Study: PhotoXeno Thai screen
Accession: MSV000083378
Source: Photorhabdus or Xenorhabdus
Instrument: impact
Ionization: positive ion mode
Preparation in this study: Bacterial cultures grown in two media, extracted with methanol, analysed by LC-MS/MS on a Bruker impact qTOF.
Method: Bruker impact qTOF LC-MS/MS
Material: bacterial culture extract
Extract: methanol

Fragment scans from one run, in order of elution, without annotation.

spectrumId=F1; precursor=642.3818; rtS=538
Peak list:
[263.1391, 100],
[264.1421, 15],
[281.1857, 15],
[430.2336, 12],
[642.3842, 8],
[217.1332, 8],
[362.2077, 8],
[253.1913, 7],
[380.2549, 6],
[245.1269, 4]
END

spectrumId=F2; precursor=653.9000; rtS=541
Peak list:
[356.2180, 100],
[469.3005, 33],
[554.3428, 32],
[328.2232, 31],
[200.1277, 28],
[370.2332, 26],
[129.1019, 24],
[239.1386, 24],
[653.9027, 21],
[554.8452, 18],
[357.2195, 15],
[329.1816, 15],
[263.1385, 15],
[483.3163, 13],
[644.9012, 13],
[187.1092, 11],
[257.1492, 10],
[172.1315, 10],
[555.3444, 10],
[342.2415, 10],
[428.2469, 9],
[470.3061, 9],
[253.1518, 8],
[645.3989, 7],
[258.1460, 7],
[182.1177, 7],
[643.3906, 7],
[582.3864, 7],
[622.8882, 7],
[143.0795, 6],
[329.2290, 6],
[214.1448, 6],
[540.3466, 6],
[476.2954, 6],
[484.3201, 6],
[187.1422, 6]
END

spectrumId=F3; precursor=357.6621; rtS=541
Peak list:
[357.6624, 100],
[120.0798, 65],
[261.1255, 17],
[293.1358, 7],
[270.1320, 7],
[121.0818, 7],
[272.1413, 5],
[350.6698, 5],
[180.1019, 4],
[334.6604, 4],
[275.0710, 3],
[313.1532, 3],
[341.2629, 3],
[176.0784, 3],
[254.1296, 3]
END

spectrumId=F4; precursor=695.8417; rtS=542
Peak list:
[551.2831, 100],
[263.1388, 49],
[552.2864, 25],
[408.2252, 17],
[454.2314, 16],
[315.1703, 13],
[676.3681, 10],
[695.8438, 9],
[287.1754, 9],
[264.1417, 9],
[464.2175, 5],
[362.2068, 5],
[357.6620, 5],
[309.1569, 5],
[409.2293, 4]
END

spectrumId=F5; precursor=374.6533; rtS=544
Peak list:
[120.0795, 100],
[357.6622, 60],
[358.1641, 26],
[261.1250, 16],
[366.6683, 15],
[103.0530, 13],
[270.1289, 13],
[284.1308, 12],
[334.6593, 8],
[257.0575, 7],
[121.0833, 7],
[327.6681, 7],
[263.1379, 6],
[367.1690, 5],
[350.6710, 5],
[232.0631, 5]
END

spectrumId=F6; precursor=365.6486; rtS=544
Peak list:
[262.1415, 100],
[120.0806, 82],
[326.6667, 55],
[253.1389, 54],
[358.6764, 51],
[317.6663, 46],
[121.0843, 41],
[269.1082, 36],
[327.1717, 36],
[349.6750, 35],
[249.1338, 29],
[96.0419, 28],
[357.6661, 26],
[335.6769, 25],
[98.9817, 24],
[291.1293, 24],
[321.6729, 23],
[180.1007, 22],
[350.1753, 22],
[106.0618, 19],
[168.0794, 19],
[231.1213, 19],
[194.0893, 18],
[318.6699, 18],
[237.0878, 17],
[283.1083, 17],
[176.0730, 16],
[225.1001, 16],
[261.1069, 16],
[183.1012, 16],
[314.1664, 16],
[173.0507, 15],
[155.0106, 15],
[200.0903, 15],
[201.1012, 15],
[240.1331, 15]
END

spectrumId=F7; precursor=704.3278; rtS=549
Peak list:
[700.3579, 100],
[699.3511, 29],
[701.3631, 23],
[263.1420, 21],
[701.4045, 12],
[676.3691, 11],
[704.3357, 8],
[702.3651, 8],
[700.4437, 7],
[656.3046, 7],
[119.0851, 7],
[624.3682, 6],
[701.4498, 5],
[437.1903, 5],
[438.2017, 5],
[553.2899, 5],
[702.4200, 5],
[548.2390, 5],
[552.2905, 5],
[362.2089, 4],
[552.3514, 4],
[648.4468, 4],
[663.8466, 4],
[677.3724, 4]
END

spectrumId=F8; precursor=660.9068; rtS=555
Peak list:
[253.1538, 100],
[370.2333, 41],
[187.1072, 36],
[182.1170, 34],
[271.1648, 31],
[329.1837, 31],
[342.2372, 23],
[172.1323, 18],
[196.1334, 15],
[254.1574, 15],
[371.2364, 14],
[483.3151, 13],
[324.2287, 10],
[143.1189, 10],
[143.0811, 9],
[225.1601, 9],
[258.1453, 9],
[171.1120, 9],
[186.1476, 9],
[129.1016, 8],
[343.2432, 7],
[200.1255, 7],
[561.3510, 7],
[197.1287, 7],
[214.1535, 7],
[114.0539, 6],
[185.1647, 6],
[215.1413, 6],
[272.1672, 6],
[169.0973, 6],
[339.2897, 6],
[141.1024, 6],
[428.2492, 6],
[561.8500, 6],
[525.8347, 5],
[223.1060, 5]
END

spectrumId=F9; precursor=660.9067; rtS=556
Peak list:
[370.2337, 100],
[253.1546, 78],
[342.2383, 46],
[483.3172, 42],
[271.1660, 30],
[129.1015, 23],
[371.2352, 21],
[214.1435, 19],
[329.1822, 18],
[554.3416, 18],
[660.9119, 16],
[561.3496, 15],
[254.1578, 14],
[186.1483, 13],
[182.1186, 11],
[143.1163, 10],
[484.3193, 9],
[187.1077, 9],
[352.2230, 9],
[196.1327, 8],
[200.1279, 8],
[428.2504, 8],
[525.8326, 7],
[343.2417, 7],
[272.1674, 7],
[554.8436, 6],
[324.2275, 6],
[561.8506, 6],
[172.1341, 6],
[270.1808, 6],
[642.3800, 6],
[526.3344, 6],
[651.9088, 5],
[596.4022, 5],
[143.0813, 5],
[476.3021, 5]
END

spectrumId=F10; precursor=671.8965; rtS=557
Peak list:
[263.1389, 100],
[253.1547, 65],
[370.2330, 57],
[129.1016, 44],
[271.1657, 32],
[671.8959, 29],
[315.1706, 25],
[196.1326, 25],
[342.2386, 24],
[186.1483, 22],
[214.1443, 20],
[182.1168, 15],
[254.1567, 13],
[217.1326, 12],
[362.2082, 12],
[565.3333, 11],
[172.1326, 11],
[287.1735, 11],
[371.2332, 10],
[464.2195, 10],
[414.2372, 10],
[483.3186, 9],
[143.1167, 9],
[563.3136, 9],
[264.1417, 9],
[171.1122, 9],
[565.8369, 9],
[200.1277, 8],
[662.8933, 8],
[487.2855, 8],
[536.8180, 8],
[209.1282, 8],
[629.3622, 8],
[272.1674, 8],
[572.3409, 8],
[202.0865, 7]
END

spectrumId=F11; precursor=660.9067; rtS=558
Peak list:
[370.2330, 100],
[253.1547, 52],
[342.2382, 44],
[483.3174, 43],
[214.1440, 28],
[129.1009, 27],
[271.1651, 25],
[554.3428, 23],
[371.2359, 23],
[329.1813, 20],
[186.1485, 19],
[554.8445, 15],
[187.1076, 13],
[484.3203, 12],
[660.9087, 11],
[651.9042, 11],
[428.2495, 10],
[343.2425, 8],
[652.4059, 8],
[196.1318, 8],
[254.1587, 8],
[324.2279, 7],
[270.1804, 7],
[525.8301, 7],
[561.3505, 6],
[596.4009, 5],
[476.2955, 5],
[143.1170, 5],
[642.3803, 5],
[541.3354, 5],
[200.1281, 5],
[272.1686, 5],
[143.0805, 4],
[540.3474, 4],
[555.3440, 4]
END

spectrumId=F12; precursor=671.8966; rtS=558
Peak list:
[671.8986, 100],
[370.2333, 64],
[565.3339, 33],
[214.1440, 31],
[263.1382, 30],
[342.2384, 28],
[129.1008, 25],
[253.1546, 24],
[483.3168, 24],
[565.8354, 19],
[186.1486, 17],
[487.2882, 15],
[662.8965, 15],
[271.1643, 12],
[628.8608, 11],
[371.2356, 11],
[536.8206, 9],
[663.3995, 8],
[537.3224, 8],
[196.1332, 7],
[487.7921, 7],
[315.1694, 6],
[484.3213, 6],
[566.3369, 6],
[657.9012, 6],
[362.2091, 6],
[629.3641, 5],
[143.1164, 5],
[650.8690, 5],
[254.1585, 5],
[324.2288, 5],
[432.2513, 4],
[343.2385, 4],
[648.3694, 4],
[270.1825, 4],
[414.2380, 4]
END

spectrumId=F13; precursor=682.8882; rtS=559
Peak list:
[682.8915, 100],
[679.8836, 77],
[680.3841, 57],
[680.8847, 28],
[315.1704, 12],
[265.1550, 6],
[432.2516, 4],
[433.2528, 4],
[316.1742, 3],
[679.3770, 3]
END

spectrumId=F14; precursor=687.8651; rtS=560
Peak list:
[683.3937, 100],
[683.8947, 85],
[687.8676, 74],
[187.1073, 56],
[253.1546, 31],
[684.3997, 28],
[263.1388, 18],
[129.1025, 15],
[679.3705, 14],
[196.1332, 14],
[370.2327, 14],
[95.0846, 14],
[126.0517, 14],
[329.1826, 13],
[678.8701, 12],
[665.3531, 12],
[684.8989, 12],
[666.8633, 10],
[679.8673, 10],
[186.1485, 10],
[656.8498, 10],
[665.8522, 9],
[366.0751, 8],
[326.2081, 8],
[595.2473, 8],
[124.0743, 8],
[661.8819, 7],
[169.0961, 7],
[683.9636, 7],
[258.1451, 7],
[214.1444, 7],
[666.3530, 7],
[240.1330, 6],
[595.2763, 6],
[385.1014, 6],
[582.3004, 6]
END

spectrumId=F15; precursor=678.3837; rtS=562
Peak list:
[315.1696, 100],
[263.1390, 58],
[265.1544, 40],
[432.2499, 39],
[287.1758, 33],
[213.1597, 25],
[316.1730, 24],
[333.1804, 23],
[414.2386, 19],
[202.0865, 19],
[531.3169, 15],
[120.0789, 14],
[185.1644, 12],
[678.3821, 11],
[367.1639, 11],
[166.0855, 11],
[199.1440, 11],
[433.2533, 9],
[174.0903, 9],
[676.3645, 9],
[364.2237, 9],
[649.3671, 7],
[264.1420, 7],
[331.6642, 7],
[196.1327, 6],
[579.3094, 6],
[658.3728, 6],
[171.1503, 6],
[186.1507, 6],
[650.3854, 5],
[334.1835, 5],
[464.2159, 5],
[532.3201, 5],
[312.2282, 5],
[415.2417, 5],
[513.3054, 5]
END

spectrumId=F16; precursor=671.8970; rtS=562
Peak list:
[671.8986, 100],
[370.2327, 61],
[253.1540, 37],
[565.3351, 32],
[342.2385, 27],
[214.1446, 26],
[263.1396, 25],
[483.3154, 24],
[186.1478, 18],
[487.2901, 16],
[662.8945, 14],
[129.1015, 14],
[565.8337, 13],
[371.2364, 13],
[271.1641, 11],
[628.8634, 9],
[629.3705, 9],
[196.1328, 9],
[663.3955, 8],
[464.2190, 8],
[650.8751, 7],
[663.8914, 7],
[254.1563, 6],
[362.2091, 6],
[651.3791, 6],
[343.2399, 6],
[536.8266, 6],
[537.3251, 6],
[171.1125, 6],
[577.3020, 6],
[143.1170, 5],
[487.7890, 5],
[215.1462, 5],
[267.1701, 5],
[199.1773, 5],
[182.1164, 5]
END

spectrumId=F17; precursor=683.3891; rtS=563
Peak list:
[683.3934, 100],
[680.3839, 82],
[679.8825, 78],
[680.8876, 34],
[253.1537, 9],
[681.3913, 8],
[660.8830, 7],
[265.1549, 7],
[316.1723, 7],
[315.1698, 7],
[196.1338, 7],
[331.6630, 6],
[437.1898, 6],
[129.1002, 5],
[681.8875, 5],
[661.3813, 5],
[187.1053, 5],
[287.1732, 4],
[649.3565, 4],
[214.1441, 4],
[670.8776, 4],
[648.8643, 4],
[182.1171, 4],
[266.1579, 4],
[432.2503, 4],
[267.1704, 4],
[433.2491, 4],
[579.2824, 3],
[649.8677, 3],
[415.2393, 3]
END

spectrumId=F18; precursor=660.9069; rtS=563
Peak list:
[370.2337, 100],
[253.1544, 50],
[483.3179, 43],
[342.2387, 33],
[214.1434, 25],
[271.1651, 25],
[129.1014, 22],
[554.3437, 22],
[329.1820, 18],
[371.2360, 15],
[660.9120, 14],
[186.1488, 13],
[484.3214, 12],
[554.8441, 12],
[651.9064, 11],
[187.1077, 9],
[196.1338, 9],
[428.2502, 8],
[561.3508, 7],
[267.1689, 6],
[254.1571, 6],
[143.1176, 6],
[270.1813, 6],
[343.2430, 5],
[652.4076, 5],
[324.2288, 5],
[596.4021, 5],
[525.8323, 5],
[258.1447, 4],
[285.1805, 4],
[157.0968, 4],
[200.1290, 4]
END

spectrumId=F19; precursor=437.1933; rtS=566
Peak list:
[437.1928, 100],
[303.1193, 11],
[259.0925, 3],
[130.0649, 2],
[297.2400, 2],
[129.1018, 2],
[135.0792, 2],
[304.1210, 2],
[115.0887, 1],
[109.0997, 1],
[379.1643, 1],
[299.9586, 1],
[329.1920, 1],
[111.0431, 1],
[229.0840, 1],
[347.1633, 1],
[142.0846, 1],
[297.1431, 1],
[395.2009, 1],
[133.0660, 1],
[149.1350, 1],
[259.1445, 1],
[320.0879, 1],
[141.0711, 1],
[373.3140, 1],
[383.1803, 1],
[421.3427, 1],
[151.1210, 1],
[136.0903, 1],
[144.0389, 1],
[308.0728, 1],
[145.0433, 1],
[193.0454, 1],
[244.9966, 1],
[345.8322, 1]
END

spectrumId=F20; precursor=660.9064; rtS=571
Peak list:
[370.2336, 100],
[253.1542, 52],
[483.3174, 48],
[342.2377, 44],
[263.1393, 42],
[554.3443, 30],
[271.1648, 26],
[214.1433, 21],
[196.1320, 18],
[129.1011, 18],
[371.2347, 17],
[660.9127, 16],
[554.8437, 16],
[186.1478, 15],
[329.1825, 15],
[264.1418, 14],
[384.2493, 14],
[484.3178, 14],
[267.1700, 13],
[428.2512, 12],
[657.3994, 12],
[651.9052, 11],
[324.2280, 11],
[525.8310, 11],
[561.3535, 10],
[656.3994, 9],
[270.1811, 9],
[143.1173, 9],
[339.2896, 8],
[254.1579, 8],
[652.4021, 8],
[444.2484, 7],
[476.2963, 7],
[171.1131, 7],
[642.3799, 7],
[295.2002, 7]
END

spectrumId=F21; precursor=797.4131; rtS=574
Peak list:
[797.4164, 100],
[650.3514, 10],
[656.8575, 7],
[657.3667, 6],
[651.3550, 5],
[507.2920, 4],
[447.2404, 3],
[175.0331, 3],
[263.1375, 3],
[712.3622, 3],
[661.8409, 3],
[662.8442, 3],
[689.8991, 3],
[690.3959, 2],
[652.3513, 2],
[657.8782, 2],
[554.3480, 2],
[605.7598, 2],
[258.2796, 2],
[454.2366, 2],
[683.3746, 2],
[653.8463, 2],
[310.1765, 2],
[577.2839, 2],
[429.2372, 2],
[532.8427, 2],
[651.4039, 2],
[679.8760, 2],
[241.2133, 2],
[352.2260, 2],
[165.9963, 2],
[120.0845, 2],
[480.0748, 2],
[679.4362, 2],
[330.9224, 2],
[435.2374, 2]
END

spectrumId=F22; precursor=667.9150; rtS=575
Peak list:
[267.1701, 100],
[384.2488, 99],
[285.1804, 60],
[497.3311, 40],
[356.2540, 34],
[561.3502, 24],
[196.1332, 23],
[143.1166, 21],
[214.1438, 21],
[385.2523, 18],
[329.1822, 18],
[268.1730, 16],
[561.8517, 12],
[186.1485, 12],
[667.9189, 10],
[525.8334, 9],
[187.1075, 9],
[498.3353, 9],
[171.1131, 8],
[143.0810, 8],
[526.3354, 7],
[658.9132, 6],
[428.2509, 6],
[357.2557, 5],
[659.4160, 5],
[284.1955, 5],
[286.1853, 5],
[562.3517, 5],
[642.3817, 5],
[197.1338, 5],
[610.4208, 4],
[258.1438, 4],
[339.2894, 4]
END

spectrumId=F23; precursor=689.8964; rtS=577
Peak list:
[689.8998, 100],
[686.8914, 51],
[687.3934, 36],
[687.8937, 19],
[688.3945, 6],
[267.1698, 2]
END

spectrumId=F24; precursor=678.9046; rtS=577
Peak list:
[678.9072, 100],
[384.2484, 65],
[267.1700, 61],
[285.1810, 32],
[497.3335, 24],
[572.3416, 21],
[572.8425, 21],
[356.2544, 21],
[143.1175, 17],
[196.1330, 14],
[385.2532, 14],
[536.8224, 13],
[214.1443, 13],
[186.1484, 11],
[268.1732, 10],
[171.1124, 9],
[487.2881, 9],
[537.3231, 8],
[669.9015, 7],
[573.3451, 7],
[498.3362, 6],
[635.8702, 6],
[676.3679, 5],
[636.3712, 5],
[670.4038, 5],
[357.2584, 5],
[657.8867, 5],
[487.7906, 4],
[664.9113, 4],
[658.3812, 4],
[386.2538, 4],
[263.1382, 3],
[636.8723, 3],
[284.1975, 3],
[610.4213, 3],
[213.1604, 3]
END

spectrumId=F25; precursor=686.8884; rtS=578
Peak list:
[686.8923, 100],
[679.8973, 3],
[665.3799, 3],
[678.3900, 3],
[664.8767, 2],
[636.3721, 2],
[677.8820, 2],
[285.1823, 2],
[678.9047, 2],
[635.8695, 2],
[680.4011, 2],
[683.3900, 2],
[267.1716, 1],
[384.2490, 1],
[655.8702, 1],
[668.8769, 1],
[656.3768, 1],
[658.3835, 1],
[681.3978, 1],
[682.8898, 1],
[679.4136, 1],
[580.8292, 1],
[143.1158, 1],
[186.1495, 1],
[579.2842, 1],
[197.1371, 1],
[647.3670, 1],
[657.8787, 1],
[636.8752, 1],
[497.3333, 1],
[667.8816, 1],
[196.1336, 1],
[487.7842, 1],
[680.8989, 1],
[545.3052, 1],
[263.1398, 1]
END

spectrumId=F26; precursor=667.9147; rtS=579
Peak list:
[384.2495, 100],
[267.1704, 85],
[285.1808, 54],
[497.3331, 42],
[356.2549, 33],
[561.3515, 27],
[385.2516, 23],
[214.1441, 20],
[196.1328, 17],
[561.8534, 17],
[667.9194, 15],
[329.1821, 14],
[143.1174, 13],
[268.1745, 13],
[498.3365, 13],
[525.8343, 9],
[610.4171, 9],
[526.3364, 8],
[286.1844, 8],
[658.9127, 7],
[659.4154, 7],
[186.1490, 7],
[562.3531, 6],
[171.1128, 6],
[428.2498, 6],
[187.1083, 6],
[357.2586, 5],
[284.1985, 5],
[642.3795, 5],
[476.2985, 4]
END

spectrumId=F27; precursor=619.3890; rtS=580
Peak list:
[384.2504, 100],
[267.1702, 95],
[285.1819, 61],
[512.8250, 40],
[356.2561, 38],
[497.3345, 36],
[214.1451, 35],
[390.2381, 33],
[232.1292, 29],
[385.2540, 25],
[196.1326, 22],
[616.4065, 22],
[143.1175, 21],
[227.1737, 19],
[268.1736, 19],
[619.3886, 17],
[503.3247, 17],
[513.3268, 16],
[277.1556, 16],
[391.2429, 14],
[171.1136, 13],
[610.3828, 12],
[340.2576, 12],
[286.1837, 12],
[186.1489, 11],
[498.3351, 10],
[197.1142, 10],
[199.1807, 9],
[475.3267, 9],
[617.4094, 9],
[560.3802, 8],
[331.1970, 8],
[531.3120, 8],
[477.3090, 8],
[367.2365, 6],
[463.3115, 6]
END

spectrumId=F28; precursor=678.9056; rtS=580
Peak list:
[678.9061, 100],
[384.2490, 68],
[267.1698, 67],
[263.1389, 37],
[285.1800, 34],
[572.3411, 29],
[497.3340, 23],
[214.1437, 21],
[572.8414, 20],
[356.2552, 18],
[143.1176, 17],
[537.3229, 15],
[669.9048, 14],
[536.8235, 12],
[385.2523, 11],
[186.1476, 11],
[406.2288, 10],
[676.3757, 10],
[635.8755, 10],
[636.3719, 10],
[196.1334, 9],
[487.2886, 9],
[268.1768, 9],
[573.3409, 8],
[286.1844, 7],
[487.7856, 7],
[362.2061, 7],
[658.3901, 7],
[315.1758, 7],
[677.3797, 7],
[577.2977, 6],
[357.2555, 5],
[264.1402, 5],
[171.1137, 5],
[120.0798, 5],
[670.4056, 5]
END

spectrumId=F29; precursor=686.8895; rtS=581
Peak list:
[686.8913, 100],
[682.8929, 8],
[683.3878, 5],
[267.1703, 4],
[664.8728, 3],
[677.8787, 2],
[679.4069, 2],
[679.9085, 2],
[656.3911, 2],
[497.3275, 2],
[684.3941, 2],
[636.3660, 2],
[657.8895, 2],
[384.2476, 2],
[580.8202, 2],
[669.3786, 2],
[678.9083, 2],
[187.1064, 1],
[676.3888, 1],
[560.9350, 1],
[396.6862, 1],
[683.8961, 1],
[665.3884, 1],
[659.3750, 1],
[668.3730, 1],
[498.1242, 1],
[635.8673, 1],
[655.8665, 1],
[680.9367, 1],
[684.8989, 1],
[487.8118, 1],
[509.3103, 1],
[681.4010, 1],
[581.2589, 1],
[635.3546, 1],
[658.3762, 1]
END

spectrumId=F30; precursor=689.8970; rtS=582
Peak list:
[689.8999, 100],
[686.8912, 94],
[687.3923, 66],
[687.8950, 31],
[196.1323, 10],
[688.3947, 10],
[267.1692, 10],
[143.1169, 4],
[677.8879, 4],
[187.1080, 4],
[285.1795, 4]
END

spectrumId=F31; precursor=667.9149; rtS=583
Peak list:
[384.2489, 100],
[267.1702, 78],
[285.1808, 48],
[497.3324, 44],
[356.2542, 29],
[561.3506, 24],
[385.2520, 15],
[196.1330, 15],
[329.1815, 15],
[143.1171, 15],
[667.9191, 14],
[561.8505, 14],
[214.1432, 14],
[268.1735, 11],
[498.3354, 10],
[186.1481, 9],
[286.1843, 7],
[659.4131, 7],
[357.2566, 6],
[187.1078, 6],
[428.2511, 6],
[562.3516, 6],
[525.8328, 6],
[658.9104, 6],
[610.4160, 5],
[171.1135, 5],
[526.3362, 5]
END

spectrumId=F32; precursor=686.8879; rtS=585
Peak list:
[686.8915, 100],
[342.2626, 12],
[132.1002, 6],
[324.2534, 6],
[682.8918, 5],
[353.2505, 5],
[352.2477, 4],
[683.3947, 3],
[343.2670, 3],
[683.8950, 3],
[679.9025, 2],
[384.2485, 2],
[410.1778, 2],
[187.1075, 2],
[580.3239, 2],
[655.8663, 2],
[677.8851, 2],
[354.2552, 2],
[285.1816, 2],
[544.8105, 1],
[682.9423, 1],
[678.8989, 1],
[281.1862, 1],
[325.2543, 1],
[665.3807, 1],
[678.3928, 1],
[641.3733, 1],
[667.9678, 1],
[267.1682, 1],
[444.9330, 1],
[331.6599, 1],
[283.1972, 1],
[156.1010, 1],
[680.4028, 1],
[272.1222, 1],
[657.8812, 1]
END

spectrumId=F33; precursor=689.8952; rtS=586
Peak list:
[364.2454, 100],
[689.9011, 72],
[686.8918, 72],
[352.2453, 67],
[687.3948, 46],
[687.8948, 22],
[365.2492, 15],
[688.3920, 13],
[353.2479, 11],
[687.4562, 5]
END

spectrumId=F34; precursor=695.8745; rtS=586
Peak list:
[364.2455, 100],
[352.2451, 76],
[365.2496, 21],
[353.2482, 17],
[695.8790, 13],
[284.2941, 6],
[366.2485, 4],
[693.8889, 4],
[266.2833, 4]
END

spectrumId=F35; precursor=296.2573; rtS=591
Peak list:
[117.9581, 100],
[115.9614, 69],
[119.9526, 49],
[123.1156, 34],
[103.0723, 32],
[294.2231, 32],
[123.0785, 31],
[211.1417, 30],
[129.1026, 29],
[122.1044, 28],
[152.0712, 26],
[109.0996, 23],
[147.1121, 22],
[97.9521, 22],
[137.1323, 22],
[105.0640, 20],
[186.9135, 20],
[127.9797, 20],
[185.9468, 20],
[152.1007, 19],
[205.1328, 19],
[132.9466, 18],
[240.0067, 18],
[139.9672, 18],
[143.0378, 18],
[181.0319, 18],
[184.8836, 18],
[213.8685, 17],
[107.0839, 17],
[117.9414, 17],
[140.0072, 17],
[149.0213, 17],
[179.1402, 17],
[110.9060, 16],
[111.0421, 16],
[117.0088, 16]
END

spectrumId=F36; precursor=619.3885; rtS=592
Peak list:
[267.1707, 100],
[384.2487, 74],
[285.1792, 73],
[268.1732, 41],
[196.1328, 29],
[497.3336, 28],
[232.1277, 26],
[385.2544, 24],
[356.2524, 24],
[512.8170, 18],
[284.1971, 18],
[513.3293, 17],
[175.1209, 17],
[463.3097, 17],
[211.1444, 16],
[486.2807, 16],
[479.2560, 16],
[286.1835, 15],
[456.2437, 13],
[517.3232, 13],
[171.1087, 13],
[499.9800, 13],
[143.1150, 13],
[331.1987, 12],
[428.2321, 12],
[606.6851, 12],
[610.3516, 12],
[407.9104, 11],
[535.7368, 11],
[326.2480, 11],
[224.0844, 10],
[398.3458, 10],
[473.5702, 10],
[486.7049, 10],
[601.9965, 10],
[337.0800, 10]
END

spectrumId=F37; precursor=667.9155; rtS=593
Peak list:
[384.2487, 100],
[267.1700, 93],
[497.3328, 50],
[285.1801, 49],
[356.2545, 33],
[561.3505, 26],
[385.2513, 23],
[214.1432, 20],
[196.1325, 17],
[268.1730, 15],
[143.1170, 14],
[329.1817, 14],
[561.8503, 13],
[667.9170, 11],
[498.3354, 10],
[658.9134, 10],
[186.1486, 10],
[286.1841, 9],
[187.1076, 8],
[610.4162, 7],
[525.8314, 6],
[526.3323, 6],
[562.3559, 6],
[357.2563, 6],
[171.1131, 6],
[659.4139, 6],
[428.2486, 5],
[476.2958, 5],
[302.2056, 5],
[339.2895, 4],
[284.1985, 4],
[547.3531, 4],
[642.3818, 4]
END

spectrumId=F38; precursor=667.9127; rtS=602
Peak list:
[267.1704, 100],
[196.1330, 49],
[384.2494, 49],
[285.1822, 36],
[356.2536, 28],
[187.1076, 24],
[329.1807, 23],
[143.1168, 19],
[268.1729, 15],
[497.3322, 15],
[339.2881, 14],
[171.1123, 12],
[385.2526, 11],
[258.1444, 9],
[428.2507, 9],
[169.0967, 9],
[186.1485, 9],
[214.1443, 9],
[143.0801, 9],
[263.1387, 8],
[286.1829, 8],
[561.3466, 7],
[197.1353, 7],
[561.8469, 7],
[95.0845, 7],
[242.1492, 6],
[330.1861, 6],
[213.1595, 5],
[357.2607, 5],
[397.2464, 5],
[114.0547, 5],
[155.0802, 5],
[340.2948, 4],
[280.1659, 4],
[188.1083, 4]
END

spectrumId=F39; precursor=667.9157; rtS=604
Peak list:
[384.2488, 100],
[267.1697, 99],
[285.1813, 53],
[497.3331, 44],
[356.2536, 26],
[561.3499, 21],
[385.2517, 18],
[214.1440, 18],
[196.1328, 16],
[143.1178, 16],
[329.1817, 16],
[268.1752, 13],
[667.9162, 12],
[498.3365, 11],
[561.8521, 10],
[171.1132, 10],
[186.1481, 10],
[286.1840, 9],
[187.1072, 7],
[658.9099, 6],
[428.2495, 6],
[552.4078, 6],
[610.4130, 6],
[562.3517, 5],
[302.2076, 5],
[357.2558, 5],
[284.1963, 5],
[525.8306, 5],
[642.3821, 5],
[213.1591, 5],
[476.7952, 5],
[659.4112, 4]
END

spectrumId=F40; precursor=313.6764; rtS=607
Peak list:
[304.6887, 100],
[295.6822, 75],
[305.1887, 29],
[267.1453, 23],
[253.1283, 21],
[230.1362, 20],
[244.1264, 17],
[258.1382, 14],
[296.1832, 13],
[298.1956, 13],
[248.1458, 12],
[170.0494, 12],
[217.1083, 11],
[164.0808, 11],
[196.1075, 10],
[239.1423, 10],
[205.1099, 9],
[196.0675, 9],
[214.1168, 8],
[109.0484, 8],
[163.0642, 8],
[297.6952, 8],
[287.1809, 8],
[242.1469, 8],
[202.0665, 8],
[226.1427, 8],
[275.1582, 8],
[273.1736, 8],
[240.1332, 7],
[304.7372, 7],
[154.0823, 7],
[109.9899, 7],
[237.1206, 7],
[224.1184, 7]
END
